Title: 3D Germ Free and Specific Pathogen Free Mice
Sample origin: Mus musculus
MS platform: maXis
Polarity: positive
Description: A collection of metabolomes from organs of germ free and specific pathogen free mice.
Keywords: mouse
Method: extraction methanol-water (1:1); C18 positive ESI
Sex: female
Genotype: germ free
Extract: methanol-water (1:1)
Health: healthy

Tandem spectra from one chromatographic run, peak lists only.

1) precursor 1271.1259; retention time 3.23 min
strong (> 15 %): 160.0385, 350.1163, 351.1146, 372.1013, 1149.3433 | weak (≤ 15 %): 174.0880, 204.0090, 267.0501, 273.0936, 297.1994, 333.0960, 352.1188, 394.0813, 543.0923, 625.3409, 643.4753, 808.3984, 861.2026, 922.0008, 1045.8710, 1126.9514, 1196.6987

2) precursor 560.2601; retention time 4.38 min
strong (> 15 %): 84.0830, 416.1246, 501.7815, 560.2604 | weak (≤ 15 %): 121.0848, 145.1054, 185.0914, 193.1029, 207.0842, 211.0130, 242.9079, 272.0960, 287.9852, 306.8619, 309.1435, 320.2262, 340.7791, 341.9250, 422.9935, 442.8869, 504.1934, 507.2555

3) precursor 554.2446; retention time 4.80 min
strong (> 15 %): 484.2441, 518.2281, 536.2325, 554.2432 | weak (≤ 15 %): 112.0488, 129.1030, 136.0073, 173.1293, 184.0697, 333.0219, 334.9400, 354.0649, 376.9788, 395.2577, 444.4944, 461.1558, 464.9800, 487.0188, 492.7339, 502.2086, 502.2398, 538.2757

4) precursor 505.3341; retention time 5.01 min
strong (> 15 %): 505.3348 | weak (≤ 15 %): 119.0848, 136.0837, 194.9438, 201.0609, 218.9046, 220.8943, 245.1121, 266.1734, 269.0121, 276.0180, 291.1711, 310.9244, 312.8447, 339.2153, 341.8581, 350.7843, 360.2367, 419.8912, 453.1861, 457.2747, 464.9623

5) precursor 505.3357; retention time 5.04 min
strong (> 15 %): 505.3327 | weak (≤ 15 %): 81.0701, 95.0126, 212.0016, 226.9808, 235.1328, 246.1405, 251.1652, 284.9134, 329.0906, 332.2607, 339.1772, 349.0781, 352.9702, 364.8511, 373.0219, 381.0114, 393.3753, 399.1724, 400.9775, 409.1067, 490.2047

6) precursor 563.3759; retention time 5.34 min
strong (> 15 %): 161.0569, 284.9301, 563.3748 | weak (≤ 15 %): 81.0701, 161.1301, 232.9948, 259.1219, 281.1244, 298.0876, 314.8454, 333.8206, 343.9088, 345.2372, 346.9235, 349.9067, 363.0307, 386.8655, 395.2225, 408.8011, 455.2118, 460.9511, 466.9067

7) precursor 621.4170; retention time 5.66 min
strong (> 15 %): 621.4219 | weak (≤ 15 %): 115.9604, 117.0934, 123.9915, 129.1009, 135.1071, 171.1212, 187.0246, 189.9913, 255.0773, 279.1549, 308.9128, 342.8849, 360.1317, 365.1436, 370.0180, 381.2365, 448.7965, 473.1559, 551.4629, 552.2941, 560.2644

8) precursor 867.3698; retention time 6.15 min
strong (> 15 %): 453.1647, 454.1706 | weak (≤ 15 %): 170.9702, 178.1184, 223.1216, 251.0954, 270.3407, 359.3242, 437.2044, 449.1369, 453.2198, 453.2750, 455.1832, 481.3495, 483.2922, 548.7671, 551.1332, 589.2553, 643.0810, 657.0641, 735.0826, 770.9344

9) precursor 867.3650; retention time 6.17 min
strong (> 15 %): 453.1655, 454.1675, 455.1674 | weak (≤ 15 %): 184.0725, 210.0431, 264.1368, 287.0234, 310.2302, 337.2130, 340.0149, 367.2153, 409.2057, 415.2070, 421.1255, 437.1895, 583.4875, 584.9241, 633.0774, 675.0489, 688.1945, 714.0265, 762.8793

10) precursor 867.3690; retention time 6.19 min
strong (> 15 %): 453.1663, 454.1677 | weak (≤ 15 %): 164.9421, 219.1134, 291.0692, 336.8668, 369.7114, 388.9516, 407.0419, 423.7778, 437.1899, 445.1184, 452.8601, 455.1643, 456.1667, 457.1841, 459.9990, 598.9940, 603.6736, 714.9948, 724.9422, 738.6491

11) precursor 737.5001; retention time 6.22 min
strong (> 15 %): 388.1412, 437.1953, 438.1982, 737.4988 | weak (≤ 15 %): 117.0934, 169.0163, 184.0920, 319.2450, 325.2219, 326.1653, 347.2013, 355.2218, 376.4080, 429.2633, 454.8557, 486.1683, 542.4995, 559.6293, 565.1259, 575.0597, 680.6823, 699.2914

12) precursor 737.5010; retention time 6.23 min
strong (> 15 %): 737.5059 | weak (≤ 15 %): 100.0835, 130.0513, 133.0838, 155.0100, 184.0711, 230.1183, 266.1189, 307.1895, 367.1065, 415.1360, 437.1880, 491.0417, 511.1178, 518.0486, 544.1495, 565.0791, 645.3985, 651.0162, 676.3231, 719.3994, 733.3177

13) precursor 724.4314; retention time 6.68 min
strong (> 15 %): 184.0726, 185.0746 | weak (≤ 15 %): 93.0713, 116.9964, 136.9220, 173.0950, 183.0602, 186.0844, 282.0880, 315.2048, 318.0912, 352.2303, 356.2335, 434.0202, 436.9406, 437.2939, 477.2325, 490.2082, 509.2173, 565.4321, 691.1662, 722.4169

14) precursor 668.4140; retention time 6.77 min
strong (> 15 %): 184.0731 | weak (≤ 15 %): 124.9983, 140.0662, 160.0468, 185.0789, 209.0969, 211.0994, 240.0318, 298.2041, 351.1607, 387.1390, 462.0440, 496.3202, 546.2466, 577.2303, 580.3610, 598.8926, 622.9816, 632.3939, 633.3864, 665.4511, 666.4454

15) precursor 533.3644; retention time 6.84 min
strong (> 15 %): 533.3618 | weak (≤ 15 %): 93.0675, 104.1062, 115.0544, 120.0870, 140.0708, 163.1091, 184.0837, 199.0731, 231.1140, 250.9947, 251.9877, 268.1815, 277.1469, 310.9315, 327.0235, 348.1312, 357.1421, 428.9086, 444.7539, 449.1094, 508.1814

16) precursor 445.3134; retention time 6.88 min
strong (> 15 %): 161.9914, 437.1842, 445.3125 | weak (≤ 15 %): 86.0961, 137.1337, 151.1458, 165.0901, 171.0610, 221.0508, 224.9722, 241.0890, 296.9349, 324.2361, 326.0318, 344.1662, 359.2599, 383.1554, 386.1862, 402.1637, 409.1098, 419.1825, 443.2916

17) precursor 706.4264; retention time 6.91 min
strong (> 15 %): 184.0732, 185.0791, 314.2700 | weak (≤ 15 %): 86.0961, 125.0003, 131.0047, 185.9139, 219.0250, 258.1431, 339.2862, 365.2109, 375.0970, 388.1089, 389.2297, 397.1603, 426.1707, 449.3261, 495.0434, 521.1007, 523.3311, 561.2043, 659.0931

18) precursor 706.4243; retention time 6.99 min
strong (> 15 %): 184.0740 | weak (≤ 15 %): 104.1082, 127.0267, 129.0555, 135.1138, 168.9360, 175.0727, 185.0716, 276.8775, 281.1508, 317.0180, 328.1353, 331.2610, 387.3580, 435.6745, 537.1645, 547.4085, 570.3210, 629.5079, 649.1751, 659.3799, 706.4188

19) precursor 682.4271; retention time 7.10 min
strong (> 15 %): 184.0738, 633.3905 | weak (≤ 15 %): 125.0003, 139.1572, 161.9941, 185.0749, 194.0789, 206.0868, 226.8997, 280.8144, 331.1888, 374.9706, 379.6504, 382.1760, 391.0129, 421.3551, 433.2797, 454.2831, 502.4535, 632.3941, 680.2928, 680.4224

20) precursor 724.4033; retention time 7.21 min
strong (> 15 %): 145.0982, 184.0748, 192.0683, 724.4017 | weak (≤ 15 %): 119.0915, 164.9259, 179.0682, 185.0805, 217.0853, 227.2264, 251.9881, 282.0786, 295.2152, 341.1240, 341.3011, 459.0753, 512.1831, 541.3705, 542.4857, 603.4112, 616.7562, 668.3283

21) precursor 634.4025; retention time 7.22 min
strong (> 15 %): 169.1145, 171.9909, 184.0730 | weak (≤ 15 %): 46.9576, 53.0106, 125.0251, 127.0784, 146.9792, 185.0799, 313.2764, 349.2345, 365.2803, 393.2531, 394.1761, 396.1598, 399.1963, 435.3141, 451.3243, 492.3328, 524.9937, 525.2493, 575.2833

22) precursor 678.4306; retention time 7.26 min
strong (> 15 %): 184.0743, 639.2746 | weak (≤ 15 %): 48.0646, 94.9099, 117.0761, 124.9991, 143.0081, 185.0845, 186.0715, 197.1455, 219.0519, 269.2244, 282.2854, 294.9793, 383.1560, 475.3329, 493.3342, 585.3394, 631.1602, 647.0752, 675.3040, 676.4200

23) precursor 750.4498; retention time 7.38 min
strong (> 15 %): 104.1063, 183.8629, 184.0725, 750.4597 | weak (≤ 15 %): 125.0007, 137.1387, 153.1149, 171.0718, 178.0577, 234.1310, 252.1333, 281.0978, 291.2509, 295.1639, 367.2738, 371.7560, 389.7525, 441.2276, 566.2133, 578.8892, 692.0667, 714.4329

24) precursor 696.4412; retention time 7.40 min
strong (> 15 %): 184.0732, 185.0816, 503.3738, 660.4390, 661.4164 | weak (≤ 15 %): 81.0361, 125.0073, 146.8683, 186.0760, 265.2567, 269.0614, 283.0174, 318.1626, 323.1459, 339.2941, 421.2167, 524.4016, 553.3269, 574.2828, 622.0743, 643.7979, 666.4332

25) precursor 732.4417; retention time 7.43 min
strong (> 15 %): 125.0029, 184.0734, 547.3595, 732.4342 | weak (≤ 15 %): 83.0871, 96.0443, 127.1478, 129.0534, 129.0737, 145.0671, 185.0728, 248.1280, 259.2115, 267.2646, 279.2943, 286.9903, 367.3194, 379.2905, 496.3236, 496.3900, 588.3928, 665.6329

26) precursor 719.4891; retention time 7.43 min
strong (> 15 %): 184.0746, 719.4869 | weak (≤ 15 %): 104.1063, 133.0997, 145.1054, 157.1256, 171.9595, 185.0747, 216.9769, 223.0952, 257.1450, 301.1500, 329.2153, 341.3406, 360.1391, 520.7662, 526.2787, 535.3467, 547.3551, 672.4404, 680.6459, 716.3893

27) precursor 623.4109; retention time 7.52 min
strong (> 15 %): 184.0732, 185.0788 | weak (≤ 15 %): 86.0964, 124.9386, 126.1056, 141.0493, 183.9871, 186.0854, 186.1342, 201.1123, 268.0227, 301.1401, 441.3217, 479.3427, 494.9746, 505.3238, 547.2518, 574.3124, 607.3099, 620.4072, 621.4235, 623.4083

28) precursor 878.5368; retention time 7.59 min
strong (> 15 %): 86.0926, 109.9671, 184.0741, 632.3848, 719.4681, 783.0873, 876.5199, 878.5361 | weak (≤ 15 %): 148.0415, 154.0708, 157.0933, 203.0534, 295.1571, 313.2774, 342.3257, 505.3410, 613.8622, 676.5035, 720.2682, 748.4182, 857.0718, 861.5470

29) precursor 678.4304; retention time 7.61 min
strong (> 15 %): 184.0737, 678.4210 | weak (≤ 15 %): 87.1026, 111.1207, 155.0049, 156.0883, 185.0802, 237.1091, 250.0952, 339.2945, 385.1902, 387.1863, 390.2747, 456.3111, 477.3638, 483.3368, 495.3677, 498.3896, 519.3838, 546.9954, 571.4047, 635.4177

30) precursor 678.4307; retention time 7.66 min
strong (> 15 %): 184.0731 | weak (≤ 15 %): 125.0013, 153.0926, 185.0785, 194.1121, 197.0868, 231.1201, 279.0350, 296.9559, 302.0956, 309.1920, 332.9746, 347.2084, 384.6632, 466.3739, 473.3499, 487.3652, 537.1830, 554.3322, 622.2919, 625.3105, 629.3783

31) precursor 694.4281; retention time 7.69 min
strong (> 15 %): 184.0734, 439.3388 | weak (≤ 15 %): 99.0440, 114.9799, 125.0028, 125.1340, 162.0802, 184.9073, 185.0762, 192.0820, 218.0234, 239.0228, 258.0510, 272.1187, 310.9563, 350.2674, 355.2253, 395.3251, 443.7990, 511.3373, 517.3807, 694.4323

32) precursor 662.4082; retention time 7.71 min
strong (> 15 %): 184.0727 | weak (≤ 15 %): 133.0859, 163.0814, 166.9833, 169.0136, 183.1007, 183.8573, 184.1243, 185.0755, 234.9833, 298.1252, 310.0595, 332.2243, 353.2088, 383.7594, 393.3277, 426.2331, 476.1697, 477.3118, 602.3252, 660.4229, 662.4082

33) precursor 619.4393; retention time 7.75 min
strong (> 15 %): 184.0731, 321.2477, 619.4387 | weak (≤ 15 %): 109.1017, 185.0774, 207.1043, 231.1205, 280.1124, 281.1414, 293.2445, 303.1855, 313.0107, 319.1209, 320.2405, 349.2455, 362.9137, 387.0810, 449.3866, 477.3754, 479.3695, 481.3463, 539.2915

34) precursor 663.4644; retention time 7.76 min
strong (> 15 %): 184.0745, 663.4550 | weak (≤ 15 %): 44.9939, 86.0982, 88.1074, 97.0973, 137.0620, 153.0855, 183.8333, 185.0744, 204.0972, 235.1543, 239.1337, 275.0684, 313.2745, 355.1547, 366.2998, 367.3007, 453.1830, 477.3524, 660.4280, 661.4366

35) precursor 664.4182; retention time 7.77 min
strong (> 15 %): 184.0732 | weak (≤ 15 %): 51.0250, 124.9970, 142.9441, 185.0719, 186.0756, 211.1025, 245.2245, 319.2237, 321.2478, 338.2371, 341.2988, 366.2971, 412.3175, 477.3568, 481.3024, 555.2037, 600.3632, 603.3398, 625.1821, 661.4292, 662.4441

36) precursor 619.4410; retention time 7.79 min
strong (> 15 %): 66.0216, 184.0738, 279.2313, 322.2390, 478.3371, 619.4421 | weak (≤ 15 %): 86.0954, 181.0061, 256.0815, 265.2407, 277.0002, 314.3625, 391.2138, 429.2099, 467.2119, 477.3637, 482.3234, 492.3593, 506.3514, 573.3688, 605.6154, 617.3621

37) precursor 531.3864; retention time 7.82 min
strong (> 15 %): 531.3848 | weak (≤ 15 %): 140.0639, 143.0201, 145.1293, 152.0787, 163.0738, 176.0606, 177.1252, 192.9177, 204.1510, 217.0940, 242.2762, 282.1352, 317.1989, 327.1353, 336.0543, 338.9466, 339.3273, 360.2485, 373.1101, 421.2126, 437.0493

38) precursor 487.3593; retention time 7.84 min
strong (> 15 %): 487.3614 | weak (≤ 15 %): 176.0631, 176.9928, 184.0730, 186.9483, 188.9623, 198.9134, 205.1604, 213.0564, 235.1265, 290.9713, 316.0315, 325.1500, 349.1596, 371.1649, 385.2133, 393.0636, 419.1791, 427.2145, 442.9116, 456.8204, 485.3463

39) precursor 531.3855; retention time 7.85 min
strong (> 15 %): 507.4207, 531.3833 | weak (≤ 15 %): 133.0584, 133.0882, 156.0758, 160.9005, 170.9028, 196.0029, 242.2791, 251.0548, 266.9591, 316.0739, 319.2235, 337.2176, 353.2462, 357.2100, 373.2174, 411.2563, 415.2407, 474.2891, 489.3641, 529.7546

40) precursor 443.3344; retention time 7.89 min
strong (> 15 %): 443.3328 | weak (≤ 15 %): 148.9231, 155.0061, 159.0928, 163.0206, 177.0564, 181.0382, 185.0697, 197.0927, 197.1178, 243.0411, 251.9913, 266.9008, 305.9050, 324.1617, 333.2870, 337.1704, 337.1996, 342.9990, 385.1745, 405.1200, 409.1751

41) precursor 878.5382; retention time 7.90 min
strong (> 15 %): 184.0721, 876.5390, 876.5952 | weak (≤ 15 %): 145.8919, 255.1376, 272.9721, 291.9896, 313.2863, 362.1565, 454.5081, 504.3807, 537.4370, 544.3532, 550.3292, 568.6425, 654.0523, 672.4561, 689.4232, 792.4493, 817.9330, 860.5452, 875.5794

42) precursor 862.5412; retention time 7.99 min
strong (> 15 %): 184.0737, 860.5268 | weak (≤ 15 %): 80.9502, 104.1069, 126.0519, 142.0329, 163.8058, 184.1080, 185.0782, 193.1719, 341.3050, 352.3317, 354.1399, 381.0270, 437.3196, 453.1996, 718.4213, 780.4973, 784.9575, 824.4967, 828.3926, 862.5378

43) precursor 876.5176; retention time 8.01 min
strong (> 15 %): 184.0725, 513.8168, 876.5220 | weak (≤ 15 %): 132.1336, 135.0769, 186.2232, 210.0695, 227.1422, 230.0787, 381.2244, 390.1721, 478.3298, 479.3369, 506.2837, 506.3508, 598.2795, 616.4344, 672.4037, 719.2913, 766.2670, 782.5245, 825.5505

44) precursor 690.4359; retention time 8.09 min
strong (> 15 %): 184.0740, 185.0742, 690.4331 | weak (≤ 15 %): 112.9299, 124.9960, 127.0467, 127.1453, 138.0642, 285.1310, 293.1791, 333.0106, 333.2144, 333.9472, 335.2544, 337.2661, 372.1693, 395.3246, 485.2563, 507.3842, 552.4332, 619.4286, 639.3761

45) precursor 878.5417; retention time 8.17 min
strong (> 15 %): 184.0746, 876.5319 | weak (≤ 15 %): 185.0790, 193.0867, 281.1086, 389.2318, 459.2597, 468.2707, 534.5299, 549.3658, 594.4082, 605.3920, 649.4664, 719.4913, 795.3527, 810.9348, 830.1580, 858.5178, 859.5052, 862.2203, 875.5906, 876.6136

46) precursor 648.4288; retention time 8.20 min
strong (> 15 %): 184.0748 | weak (≤ 15 %): 125.0010, 138.0554, 160.0322, 184.1086, 185.0792, 186.0775, 211.1030, 234.1163, 242.2861, 283.1720, 314.1095, 324.2662, 366.1783, 366.3533, 388.1500, 404.8649, 437.0338, 470.7257, 519.7520, 524.3757, 575.2756

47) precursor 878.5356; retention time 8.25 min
strong (> 15 %): 184.0739, 185.0749, 859.5110, 876.5198 | weak (≤ 15 %): 86.0983, 159.0793, 165.0653, 203.0650, 256.2029, 265.1407, 341.3131, 405.1286, 406.2778, 477.3385, 478.3379, 537.3964, 566.1575, 654.5161, 656.0579, 656.3023, 700.0026, 819.4228

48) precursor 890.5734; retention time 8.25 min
strong (> 15 %): 184.0746 | weak (≤ 15 %): 78.0403, 82.0702, 125.0031, 142.0260, 158.1342, 159.0680, 173.0878, 221.1344, 242.8370, 302.3384, 339.2950, 341.3156, 376.3084, 395.3221, 407.2881, 478.3249, 627.3719, 629.5622, 715.4866, 835.4902, 888.5773

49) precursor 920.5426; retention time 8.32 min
strong (> 15 %): 109.0642, 164.9169, 177.1014, 178.1267, 184.0767, 185.0709, 256.0816, 341.3103, 362.2474, 437.2449, 552.2570, 641.5184, 677.3002, 692.6422, 725.5484, 725.5575, 747.4235, 751.9355, 764.4370, 778.4440, 916.4297, 920.5531

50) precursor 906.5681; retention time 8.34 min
strong (> 15 %): 135.0032, 184.0747, 589.9711, 886.5251, 904.5648 | weak (≤ 15 %): 165.1136, 167.0683, 226.1073, 261.1613, 366.1396, 369.1545, 571.2386, 615.8435, 623.4440, 628.5767, 680.4131, 702.9764, 850.5609, 852.5273, 867.4725, 889.2066, 891.5673

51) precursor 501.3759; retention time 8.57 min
strong (> 15 %): 501.3743 | weak (≤ 15 %): 158.0163, 159.9915, 171.0352, 189.0032, 190.0184, 195.1826, 227.0973, 229.1149, 270.8052, 280.2250, 313.2071, 314.3198, 331.8547, 333.1814, 342.3032, 362.8676, 375.2900, 385.2716, 430.2973, 457.2792, 460.8952

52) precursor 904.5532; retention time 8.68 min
strong (> 15 %): 87.0443, 125.0006, 184.0742, 185.0752, 277.1357, 294.7985, 314.1543, 341.2964, 389.2972, 399.9351, 409.0301, 479.3286, 497.1652, 520.2536, 526.3971, 541.0603, 604.2949, 901.6082, 904.5568 | weak (≤ 15 %): 311.3105, 717.5334, 886.6466

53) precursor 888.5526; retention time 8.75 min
strong (> 15 %): 89.9320, 184.0735, 628.5402 | weak (≤ 15 %): 105.1125, 131.0867, 137.1338, 145.0620, 177.2069, 185.0804, 256.9565, 342.2514, 481.2098, 520.1260, 522.3997, 577.1533, 632.4335, 682.6013, 685.5648, 753.4609, 852.5252, 858.5721, 871.6160

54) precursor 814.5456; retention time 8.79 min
strong (> 15 %): 184.0735 | weak (≤ 15 %): 95.0842, 184.0297, 251.1680, 265.2597, 303.8186, 317.0180, 327.2177, 341.3090, 345.1371, 353.2497, 546.3578, 553.2188, 651.4764, 657.4976, 671.4893, 675.5262, 675.5619, 778.5456, 811.6465, 812.5383, 812.6442

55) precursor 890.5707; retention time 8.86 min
strong (> 15 %): 184.0748, 873.3276 | weak (≤ 15 %): 104.1024, 109.1017, 124.9986, 129.0717, 163.8950, 171.1137, 185.0740, 201.1320, 209.1348, 216.0968, 308.1555, 417.2491, 473.3208, 481.6520, 537.3963, 552.2220, 629.5625, 725.5522, 888.5549, 890.5661

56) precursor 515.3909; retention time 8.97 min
strong (> 15 %): 515.3939 | weak (≤ 15 %): 115.9604, 130.9300, 151.1193, 184.0759, 185.0751, 189.0991, 191.0174, 224.9996, 235.9718, 273.9419, 283.2547, 301.1190, 309.0631, 367.9485, 371.1623, 375.2867, 377.3112, 456.2474, 467.9728, 513.3896, 513.5157

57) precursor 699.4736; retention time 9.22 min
strong (> 15 %): 130.0809, 184.0737, 186.1220, 244.1646, 292.1906, 329.1634, 335.2101, 383.7565, 405.3248 | weak (≤ 15 %): 117.1044, 204.0975, 222.0311, 283.2086, 313.2784, 347.2465, 381.3071, 396.1130, 459.7451, 487.3052, 533.2067, 569.0133, 662.4634

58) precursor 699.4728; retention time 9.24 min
strong (> 15 %): 117.0908, 175.1302, 176.1479, 184.0723, 186.1287, 338.9580, 365.2617, 377.3423 | weak (≤ 15 %): 65.0866, 241.7971, 244.8420, 276.3227, 338.8152, 339.2032, 356.0656, 389.2625, 423.4927, 463.0153, 606.7759, 617.4565, 697.3475, 697.4694

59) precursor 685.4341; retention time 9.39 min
strong (> 15 %): 685.4341 | weak (≤ 15 %): 135.0974, 184.0757, 184.8289, 184.8937, 207.1726, 238.9520, 300.2810, 311.1174, 336.2946, 369.3755, 378.3036, 466.3267, 485.3179, 487.2116, 487.3213, 546.3441, 566.4208, 572.7686, 627.0516, 665.4579, 683.4530

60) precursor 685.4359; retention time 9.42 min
strong (> 15 %): 685.4341 | weak (≤ 15 %): 97.0680, 163.0995, 184.0735, 190.9023, 228.0336, 268.8696, 294.1749, 309.1964, 333.2150, 375.3065, 389.2903, 400.8907, 418.7529, 445.2837, 472.8411, 499.3539, 550.6566, 557.1924, 587.4011, 632.9508, 683.4482

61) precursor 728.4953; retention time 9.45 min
strong (> 15 %): 117.0892, 339.2933, 362.2724, 685.4377, 686.4396, 687.4393 | weak (≤ 15 %): 115.0738, 184.0760, 186.1233, 189.0801, 208.0408, 213.1669, 215.1436, 233.1740, 496.3551, 561.7479, 603.4946, 604.9996, 669.5370, 686.5438, 725.5649, 728.4848

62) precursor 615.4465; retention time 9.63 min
strong (> 15 %): 95.0864, 615.4455 | weak (≤ 15 %): 94.0754, 115.0740, 136.9388, 142.9443, 174.0988, 181.9464, 185.8930, 239.0172, 264.1415, 283.2822, 357.1846, 372.2321, 372.8805, 496.1830, 571.4437, 573.3698, 582.3629, 585.4387, 589.3877, 613.5624

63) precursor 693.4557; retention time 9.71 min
strong (> 15 %): 506.3582, 607.3892, 691.2842, 691.4550, 693.4532 | weak (≤ 15 %): 87.0452, 117.0872, 170.9605, 171.1035, 184.0741, 198.9674, 329.2418, 354.2755, 364.1841, 495.2760, 505.3630, 529.2577, 551.3157, 568.0563, 587.6376, 664.4576, 691.5385
